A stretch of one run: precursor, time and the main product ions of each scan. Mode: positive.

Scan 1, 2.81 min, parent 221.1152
[56.9652, 2], [84.9600, 3], [94.8788, 2], [98.9753, 4], [116.9862, 4], [135.0807, 4], [139.9241, 3], [139.9643, 3], [156.9722, 4], [157.0173, 4], [157.9743, 3], [161.0970, 5], [163.0756, 15], [174.9851, 25], [175.0289, 5], [175.1116, 5], [176.0288, 2], [179.1070, 5], [190.1217, 2], [193.0396, 2], [198.0016, 12], [198.9763, 3], [203.1069, 4], [221.1152, 100]

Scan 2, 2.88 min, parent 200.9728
[55.9350, 27], [72.9375, 7], [84.9378, 5], [88.9684, 17], [102.9479, 23], [107.9508, 12], [113.9638, 7], [114.9487, 5], [117.9596, 21], [120.9585, 4], [125.9620, 16], [128.9508, 100], [131.9741, 6], [132.9588, 7], [135.9455, 39], [137.9642, 13], [141.9587, 6], [146.9615, 48], [148.9780, 4], [153.9582, 46], [155.9749, 99], [158.9615, 37], [159.9460, 16], [169.9782, 22], [176.9809, 14], [177.9566, 86], [178.9899, 24], [200.9728, 39]

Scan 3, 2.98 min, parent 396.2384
[50.7159, 3], [51.2440, 4], [51.4769, 4], [53.5242, 3], [55.3332, 4], [59.5092, 4], [83.3362, 5], [98.3536, 4], [109.6623, 4], [232.1696, 85], [242.5278, 5], [317.8910, 6], [396.2394, 100]

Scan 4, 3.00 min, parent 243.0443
[56.9652, 8], [81.0699, 2], [105.0334, 13], [116.9633, 16], [134.9735, 4], [142.9814, 2], [160.9903, 12], [161.8603, 2], [174.9441, 2], [176.9839, 3], [179.0007, 74], [187.0080, 10], [197.0122, 100], [198.0152, 3], [202.0166, 19], [211.0279, 4], [211.2017, 2], [215.0232, 26], [220.0284, 23], [220.9927, 10]

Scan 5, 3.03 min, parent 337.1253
[73.9265, 5], [77.9051, 6], [107.0921, 6], [232.9285, 11], [250.9401, 7], [337.1250, 100]

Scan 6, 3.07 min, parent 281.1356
[51.9008, 5], [81.0701, 11], [84.9599, 9], [99.0441, 8], [123.1167, 6], [193.0836, 9], [202.1060, 8], [262.1801, 9], [281.1353, 100]

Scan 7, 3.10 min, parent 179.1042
[56.9653, 100], [97.9914, 59], [113.9636, 2], [116.0019, 20], [139.0179, 8], [155.9746, 6], [179.1046, 6]

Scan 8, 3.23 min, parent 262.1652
[56.0292, 5], [56.0513, 4], [56.9654, 8], [75.9290, 6], [84.9598, 14], [92.8703, 6], [109.1014, 5], [157.0172, 22], [175.0279, 100], [180.0326, 8], [193.0383, 25], [198.0442, 34], [198.9283, 7], [221.0319, 7], [237.1382, 6], [242.2353, 6]

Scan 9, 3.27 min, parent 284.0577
[67.0545, 3], [72.9372, 3], [90.9477, 2], [187.0060, 11], [215.0959, 2], [225.0211, 7], [243.0311, 13], [261.0418, 100], [262.0464, 5], [275.0557, 3], [279.0536, 2], [284.0581, 19]

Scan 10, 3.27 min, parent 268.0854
[59.9310, 3], [123.0802, 4], [171.0327, 13], [182.2151, 4], [209.0478, 5], [227.0587, 59], [245.0464, 17], [245.0692, 100], [251.1754, 8], [259.0857, 4], [263.0800, 40], [268.0881, 25]

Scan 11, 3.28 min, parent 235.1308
[51.9217, 6], [84.9598, 7], [95.0850, 8], [99.9871, 11], [109.9588, 13], [113.9637, 36], [131.9742, 8], [170.9142, 10], [171.0326, 11], [175.1120, 9], [188.9248, 18], [189.1270, 9], [193.9300, 56], [195.0887, 9], [204.1383, 17], [211.9413, 59], [213.0120, 32], [235.1310, 100]

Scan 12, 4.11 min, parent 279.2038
[57.0342, 4], [67.0547, 6], [71.9803, 3], [95.0492, 4], [109.1013, 4], [124.0864, 3], [204.0439, 15], [246.1854, 100], [247.1890, 32], [260.2001, 6], [261.1493, 7], [275.0000, 4]

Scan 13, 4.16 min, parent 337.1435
[75.8842, 2], [84.9597, 3], [97.0650, 2], [109.1011, 4], [119.0876, 2], [199.0645, 3], [219.0345, 3], [232.9289, 5], [237.0788, 6], [255.0904, 33], [273.1007, 100], [274.1034, 9], [278.1050, 4], [287.1168, 4], [291.1113, 81], [292.1129, 4], [296.1172, 27], [314.1283, 14]

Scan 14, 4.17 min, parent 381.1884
[85.9515, 2], [223.1595, 2], [330.2036, 2], [362.2352, 11], [363.2338, 3], [375.4134, 1], [381.1880, 100]

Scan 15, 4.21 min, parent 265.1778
[53.9014, 2], [67.0546, 3], [78.9866, 2], [97.0649, 3], [109.0648, 3], [121.1019, 3], [151.1747, 3], [246.1846, 3], [265.1771, 100]

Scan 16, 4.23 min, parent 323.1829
[68.9789, 2], [236.8238, 3], [241.1110, 31], [257.8008, 2], [258.1097, 5], [259.1216, 100], [260.1257, 4], [264.1284, 3], [277.1317, 37], [282.1385, 21], [289.1430, 3], [291.2069, 4], [304.2260, 5], [305.1726, 2], [305.2314, 2], [323.1835, 22]

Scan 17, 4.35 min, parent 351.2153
[50.0548, 5], [101.0598, 28], [144.9443, 6], [287.1083, 6], [351.2151, 100]

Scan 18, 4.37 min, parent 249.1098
[84.9597, 43], [95.0855, 8], [98.9640, 4], [125.9864, 21], [133.1019, 4], [143.9968, 20], [167.0128, 4], [202.9617, 8], [207.1356, 100], [208.1391, 24], [211.2107, 5], [226.9536, 6], [249.1091, 70]

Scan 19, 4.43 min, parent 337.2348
[55.0628, 4], [72.9374, 11], [84.9599, 7], [90.9472, 7], [144.9944, 6], [161.1578, 6], [188.0372, 7], [232.9288, 7], [273.0414, 11], [296.0562, 9], [297.0166, 6], [313.1283, 6], [318.2424, 12], [337.2346, 100]

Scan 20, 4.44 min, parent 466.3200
[50.0161, 3], [59.0497, 4], [130.0880, 3], [159.0810, 4], [199.1868, 4], [268.1369, 3], [274.2527, 4], [278.8297, 4], [302.2472, 70], [320.2578, 13], [399.3442, 4], [466.3167, 100]

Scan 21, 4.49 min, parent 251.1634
[55.0545, 4], [57.0703, 4], [67.0546, 14], [69.0702, 8], [79.0544, 4], [81.0700, 8], [83.0493, 13], [83.0854, 4], [91.0541, 4], [93.0700, 14], [95.0857, 17], [97.0648, 15], [107.0856, 6], [109.1010, 4], [113.0596, 7], [119.0854, 4], [121.1012, 16], [125.0597, 21], [131.0856, 5], [143.0703, 4], [151.0755, 4], [163.1489, 4], [181.1583, 15], [187.0277, 8], [209.1172, 28], [215.1442, 6], [233.1537, 5], [251.1626, 100]

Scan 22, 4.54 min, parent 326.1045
[74.9312, 5], [95.0858, 5], [115.9585, 5], [229.0513, 37], [247.0651, 4], [255.0685, 7], [267.0678, 17], [285.0778, 58], [286.0842, 5], [303.0880, 100], [326.1036, 39]

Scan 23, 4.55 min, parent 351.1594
[93.9560, 2], [239.0963, 3], [251.0949, 8], [269.1053, 29], [287.1162, 100], [288.1199, 5], [305.1263, 62], [306.1329, 3], [310.1326, 21], [328.1432, 11]

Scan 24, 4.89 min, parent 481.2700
[89.0599, 16], [111.0437, 18], [198.0689, 16], [260.1860, 17], [316.2636, 100]

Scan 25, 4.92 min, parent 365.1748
[126.0527, 20], [227.0947, 5], [240.2323, 13], [245.1061, 2], [253.1113, 7], [262.2140, 18], [265.1102, 8], [283.1211, 42], [284.1222, 2], [301.1319, 99], [302.1350, 7], [306.1377, 2], [307.2722, 25], [315.1471, 2], [319.1427, 100], [320.1464, 6], [324.1482, 27], [333.1585, 5], [342.1591, 18]

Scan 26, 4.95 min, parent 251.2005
[55.0548, 7], [57.0704, 19], [67.0546, 26], [69.0705, 12], [71.0859, 16], [79.0544, 8], [81.0701, 40], [83.0856, 8], [85.0651, 15], [93.0700, 26], [95.0857, 52], [97.0649, 27], [99.0805, 15], [107.0859, 19], [109.1014, 31], [119.0857, 24], [121.1011, 22], [133.1011, 20], [135.1170, 23], [137.0964, 20], [149.1322, 9], [155.1067, 24], [173.1329, 7], [175.1481, 18], [191.1796, 8], [215.1794, 25], [233.1896, 31], [251.1986, 100]

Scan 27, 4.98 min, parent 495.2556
[53.0625, 6], [56.9976, 10], [162.0534, 9], [211.9378, 8], [330.2770, 11], [495.2562, 100]

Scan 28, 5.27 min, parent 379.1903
[241.1113, 2], [262.2524, 6], [263.2567, 2], [267.1272, 6], [279.1265, 10], [297.1367, 40], [315.1474, 100], [316.1510, 7], [329.1652, 3], [333.1582, 92], [334.1609, 6], [338.1638, 26], [356.1741, 22]

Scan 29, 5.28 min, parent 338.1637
[52.9528, 12], [75.9931, 18], [81.0704, 17], [84.9597, 29], [91.1263, 15], [217.0781, 19], [232.9287, 74], [250.9391, 26], [285.8766, 20], [297.1374, 65], [315.1473, 100], [333.1577, 38], [338.1638, 16]

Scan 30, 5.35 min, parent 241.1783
[55.0547, 8], [55.0799, 4], [57.0703, 11], [67.0546, 7], [69.0702, 10], [71.0857, 7], [77.9347, 5], [79.0544, 5], [81.0699, 11], [83.0857, 6], [85.0649, 5], [85.1010, 6], [91.0544, 5], [93.0698, 10], [95.0490, 5], [95.0856, 12], [96.0891, 5], [107.0859, 6], [109.1009, 8], [113.0957, 5], [116.0786, 4], [117.9540, 7], [168.0992, 4], [179.1005, 5], [200.2018, 5], [200.2379, 7], [223.1685, 7], [241.1776, 100]

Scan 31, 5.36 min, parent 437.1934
[111.0436, 1], [124.0394, 1], [273.2515, 1], [386.2692, 1], [418.2959, 12], [419.2980, 6], [437.1933, 100]

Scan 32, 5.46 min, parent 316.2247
[57.0703, 4], [62.9007, 4], [77.9937, 4], [81.0703, 5], [95.0856, 6], [109.1015, 5], [187.0050, 5], [316.2250, 100]

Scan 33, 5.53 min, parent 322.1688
[56.9650, 3], [67.0544, 6], [81.0700, 4], [165.0908, 6], [217.0724, 4], [281.1408, 30], [299.1530, 100], [300.9985, 5], [317.1624, 30], [322.1684, 35]

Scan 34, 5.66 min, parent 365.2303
[59.0496, 4], [97.1010, 3], [206.9288, 6], [265.8199, 3], [314.2469, 20], [315.2516, 14], [332.6576, 3], [346.2744, 100], [346.3110, 3], [347.2781, 48], [365.2304, 74]

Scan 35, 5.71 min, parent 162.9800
[80.9316, 18], [80.9452, 6], [81.0702, 2], [82.0140, 30], [100.0244, 100], [105.0336, 12], [107.0852, 5], [113.9636, 5], [114.0402, 2], [116.9660, 5], [118.0348, 26], [121.1011, 4], [121.9579, 86], [122.0195, 2], [122.0713, 5], [123.0404, 27], [139.9686, 14], [139.9821, 18], [140.0298, 15], [140.9723, 8], [141.0510, 9]

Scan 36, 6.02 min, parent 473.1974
[86.9764, 2], [114.1423, 2], [136.9309, 18], [154.9415, 30], [172.9522, 26], [177.9568, 3], [190.9639, 3], [192.9571, 4], [195.9681, 3], [210.9678, 21], [228.9780, 19], [251.9929, 3], [319.1937, 35], [337.2037, 26], [360.2226, 8], [399.1587, 5], [403.2000, 2], [455.1861, 47], [473.1977, 100]

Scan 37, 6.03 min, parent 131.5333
[72.9374, 3], [77.9989, 25], [78.9989, 2], [87.0041, 100], [88.0043, 46], [89.0020, 10], [90.0086, 3], [94.0119, 7], [95.0122, 3], [96.0094, 6], [97.0096, 14], [98.0072, 3], [99.0137, 5], [110.0200, 18], [111.0202, 12], [112.0179, 2], [113.9637, 35], [115.9640, 7]

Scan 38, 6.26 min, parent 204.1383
[72.9373, 4], [90.9477, 1], [113.9637, 54], [121.9579, 10], [127.9790, 2], [131.9743, 17], [139.9682, 1], [139.9822, 1], [154.9902, 14], [162.9844, 1], [189.1147, 4], [204.1384, 100]

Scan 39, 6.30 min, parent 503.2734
[467.2980, 100], [468.3004, 16], [503.2707, 14]

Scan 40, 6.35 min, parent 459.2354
[143.8924, 2], [213.2441, 2], [310.0683, 2], [321.2089, 9], [339.2201, 18], [357.2306, 14], [380.2456, 2], [394.9989, 2], [459.2341, 100]

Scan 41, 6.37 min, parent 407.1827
[259.1151, 1], [323.1304, 2], [325.1453, 10], [326.1490, 1], [343.1567, 10], [344.1613, 1], [366.1727, 6], [384.1609, 2], [407.1829, 100]

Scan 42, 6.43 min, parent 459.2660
[69.0340, 3], [97.1159, 3], [104.1072, 3], [119.0853, 3], [227.9881, 3], [321.1743, 4], [321.2103, 52], [339.1819, 5], [339.2207, 100], [340.2262, 5], [357.2310, 80], [358.2336, 5], [362.2375, 14], [375.2426, 10], [380.2478, 24], [413.2579, 14]

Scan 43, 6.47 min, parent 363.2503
[79.0545, 4], [81.0701, 6], [98.1047, 5], [126.0215, 5], [174.1388, 5], [221.2821, 4], [230.0414, 4], [321.2393, 10], [342.2958, 5], [363.2514, 100]

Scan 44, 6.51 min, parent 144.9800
[62.9295, 20], [103.9555, 14], [121.9661, 100], [122.0191, 4], [131.9617, 2], [135.9818, 2], [144.9821, 17]

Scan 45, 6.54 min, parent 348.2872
[67.0545, 6], [69.0703, 6], [81.0700, 11], [95.0854, 11], [109.1008, 9], [121.1011, 5], [135.1166, 6], [260.8778, 6], [291.2304, 10], [307.2215, 9], [348.2887, 100]

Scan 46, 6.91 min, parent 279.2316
[57.0703, 26], [67.0546, 50], [69.0702, 22], [71.0858, 34], [79.0544, 14], [81.0700, 91], [83.0857, 15], [85.1014, 18], [93.0699, 29], [95.0492, 19], [95.0855, 96], [107.0855, 29], [109.0648, 53], [109.1012, 45], [119.0855, 13], [121.1012, 28], [123.1168, 26], [133.1013, 13], [135.1169, 25], [137.1324, 14], [149.1326, 18], [155.1430, 27], [163.1479, 14], [221.1900, 100], [243.2105, 22], [261.2211, 47], [262.2248, 13], [279.2302, 60]

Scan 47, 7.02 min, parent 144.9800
[62.9295, 20], [103.9556, 16], [121.9662, 100], [131.9617, 2], [144.9822, 15]

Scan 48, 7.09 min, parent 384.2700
[69.0703, 2], [81.0701, 3], [83.0857, 6], [84.9600, 8], [143.0325, 3], [343.2206, 24], [348.2876, 100], [348.3309, 3], [349.2906, 10], [361.2303, 8]

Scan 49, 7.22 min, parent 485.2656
[51.0104, 3], [260.8916, 3], [301.9723, 3], [449.2878, 100], [450.2915, 12], [485.2617, 18]

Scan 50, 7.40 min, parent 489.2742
[56.9653, 5], [72.0059, 2], [98.9755, 12], [110.9754, 3], [112.9909, 27], [131.0017, 50], [149.0124, 39], [169.0174, 3], [172.0288, 6], [175.0275, 4], [187.0280, 51], [205.0385, 100], [223.0489, 30], [228.0553, 12], [246.0652, 13], [295.1955, 6], [313.2041, 26], [331.2163, 11], [336.2209, 5], [387.2419, 60], [405.2510, 3], [428.2649, 3], [443.2673, 40]

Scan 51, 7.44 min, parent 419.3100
[68.0198, 8], [69.0515, 7], [95.0185, 7], [337.2044, 100], [355.2152, 78], [372.7582, 8], [378.2318, 43], [419.3152, 35]

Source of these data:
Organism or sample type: Mus musculus
Instrument: Q Exactive
Preparation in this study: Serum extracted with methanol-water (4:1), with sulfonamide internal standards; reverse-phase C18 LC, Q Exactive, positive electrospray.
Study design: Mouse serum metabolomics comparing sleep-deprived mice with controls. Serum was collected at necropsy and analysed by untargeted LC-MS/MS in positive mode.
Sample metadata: strain: C57BL/6N; treatment: sleep deprivation; method: C18 reverse phase, positive mode, Q Exactive; material: serum; extract: methanol-water (4:1)
Project: ONR Primary - plasma
Tags: sleep, GNPS, plasma, metabolomics
